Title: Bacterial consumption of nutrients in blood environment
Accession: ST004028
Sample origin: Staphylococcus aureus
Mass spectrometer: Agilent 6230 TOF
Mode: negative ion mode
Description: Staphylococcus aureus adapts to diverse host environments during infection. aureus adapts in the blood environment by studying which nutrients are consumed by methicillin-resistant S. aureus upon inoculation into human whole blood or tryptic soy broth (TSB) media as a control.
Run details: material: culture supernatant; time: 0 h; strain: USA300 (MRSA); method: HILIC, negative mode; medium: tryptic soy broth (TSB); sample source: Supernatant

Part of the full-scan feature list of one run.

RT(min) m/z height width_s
4.35 507.075 1.4e4 15
4.35 269.123 8.8e3 10
4.35 180.025 8.0e3 5
4.35 839.160 6.8e3 6
4.37 603.262 5.5e4 33
4.37 523.089 3.8e4 15
4.37 587.236 3.0e4 15
4.37 459.046 2.8e4 11
4.37 230.010 2.6e4 40
4.37 577.226 2.5e4 14
4.37 895.345 2.3e4 13
4.37 635.233 2.2e4 16
4.37 478.087 2.1e4 15
4.37 178.026 2.1e4 13
4.37 522.183 2.1e4 13
4.37 256.044 2.0e4 9
4.37 700.309 1.5e4 15
4.37 580.107 1.5e4 14
4.37 497.043 1.5e4 18
4.37 656.319 1.4e4 24
4.37 623.235 1.2e4 16
4.37 439.167 1.2e4 13
4.37 662.284 1.2e4 15
4.37 670.319 1.0e4 17
4.37 581.059 1.0e4 13
4.37 676.287 8.5e3 16
4.37 534.157 8.4e3 7
4.37 718.310 8.4e3 8
4.37 975.439 8.1e3 9
4.37 440.174 8.1e3 10
4.37 729.233 7.7e3 6
4.37 445.296 7.7e3 16
4.37 777.161 6.7e3 6
4.37 571.018 6.5e3 8
4.38 557.259 2.4e4 22
4.38 319.118 1.6e4 14
4.38 255.027 1.1e4 10
4.38 622.240 8.3e3 16
4.38 706.308 6.5e3 9
4.40 642.304 2.3e4 22
4.40 611.250 1.0e4 11
4.40 180.062 8.3e3 22
4.40 692.282 6.8e3 14
4.42 325.116 4.4e4 6
4.42 289.137 3.4e4 20
4.42 682.338 2.6e4 15
4.42 428.190 2.4e4 50
4.42 538.349 1.7e4 12
4.42 219.044 1.6e4 14
4.42 672.313 1.6e4 14
4.42 472.195 1.6e4 34
4.42 607.236 1.3e4 15
4.42 686.330 1.2e4 20
4.42 768.387 1.1e4 7
4.42 558.269 9.1e3 21
4.42 306.025 9.1e3 12
4.42 643.299 9.1e3 12
4.42 563.216 7.8e3 9
4.42 651.226 7.5e3 18
4.43 489.282 4.6e4 9
4.43 628.278 2.5e4 13
4.43 416.172 1.4e4 15
4.43 585.258 1.2e4 18
4.43 318.123 1.2e4 7
4.43 662.278 1.1e4 10
4.43 439.172 1.1e4 5
4.43 254.112 8.7e3 25
4.43 491.240 8.5e3 7
4.45 442.220 3.8e4 12
4.45 479.259 3.7e4 46
4.45 604.274 3.2e4 26
4.45 294.117 2.2e4 42
4.45 273.085 2.2e4 40
4.45 574.327 2.0e4 54
4.45 287.121 1.8e4 10
4.45 481.244 1.7e4 18
4.45 361.109 1.6e4 36
4.45 543.245 1.5e4 17
4.45 573.302 1.2e4 19
4.45 439.287 1.1e4 27
4.45 589.310 8.8e3 8
4.45 226.068 8.2e3 29
4.45 1037.998 7.2e3 8
4.45 309.022 7.1e3 5
4.47 455.239 3.8e4 5
4.47 349.098 3.4e4 29
4.47 383.162 1.6e4 32
4.47 130.086 1.0e4 32
4.47 413.174 1.0e4 10
4.47 423.204 1.0e4 16
4.47 511.289 9.9e3 23
4.47 236.101 7.7e3 12
4.47 569.251 7.1e3 7
4.48 235.106 3.3e4 38
4.48 330.177 2.7e4 6
4.48 415.193 1.8e4 24
4.48 434.154 1.7e4 45
4.48 511.235 1.3e4 24
4.48 520.260 8.7e3 14
4.48 346.149 8.4e3 14
